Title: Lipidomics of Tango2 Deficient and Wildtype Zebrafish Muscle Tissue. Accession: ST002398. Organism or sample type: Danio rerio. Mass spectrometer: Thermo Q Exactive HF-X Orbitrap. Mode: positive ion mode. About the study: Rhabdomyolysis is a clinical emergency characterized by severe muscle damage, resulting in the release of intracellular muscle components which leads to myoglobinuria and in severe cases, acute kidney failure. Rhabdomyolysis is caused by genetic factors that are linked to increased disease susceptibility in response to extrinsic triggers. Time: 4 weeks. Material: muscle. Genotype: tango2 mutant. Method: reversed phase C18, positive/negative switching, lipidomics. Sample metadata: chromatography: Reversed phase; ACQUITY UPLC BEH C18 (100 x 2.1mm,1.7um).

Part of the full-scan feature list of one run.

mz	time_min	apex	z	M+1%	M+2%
782.570	15.43	4.4e6	-	-	-
545.457	15.43	4.3e6	-	-	-
958.789	15.43	3.9e6	-	-	-
855.787	15.43	3.7e6	-	-	-
1010.874	15.43	3.6e6	-	-	-
852.715	15.43	3.5e6	-	-	-
811.759	15.43	3.2e6	-	-	-
1790.615	15.43	2.7e6	-	-	-
920.831	15.45	1.3e7	1	57	-
681.581	15.45	1.0e7	1	57	-
1058.909	15.45	4.1e6	-	-	-
1769.561	15.45	3.5e6	-	-	-
1575.430	15.45	3.3e6	-	-	-
921.731	15.45	3.1e6	-	-	-
806.571	15.47	6.4e6	1	57	-
563.539	15.47	4.4e6	1	55	-
282.279	15.47	4.2e6	-	-	-
1727.578	15.47	3.9e6	-	-	-
1141.892	15.47	3.6e6	-	-	-
833.743	15.47	3.4e6	-	-	-
756.554	15.47	2.8e6	-	-	-
870.759	15.50	6.1e7	-	-	-
619.566	15.50	6.0e7	1	47	-
963.838	15.50	1.4e7	-	-	-
972.857	15.50	1.1e7	1	61	-
845.747	15.50	7.8e6	-	-	-
977.815	15.50	6.4e6	-	-	-
537.525	15.50	5.5e6	-	-	-
1743.540	15.50	4.8e6	1	87	-
860.719	15.50	4.7e6	-	-	-
596.476	15.50	4.0e6	-	-	-
1092.889	15.50	3.9e6	-	-	-
561.524	15.50	3.6e6	-	-	-
1001.793	15.50	3.2e6	-	-	-
921.788	15.52	4.0e7	1	86	34
594.554	15.52	3.7e7	1	26	-
645.582	15.52	2.5e7	1	42	-
905.756	15.52	1.3e7	-	-	-
937.763	15.52	1.2e7	1	61	27
985.819	15.52	1.2e7	1	68	-
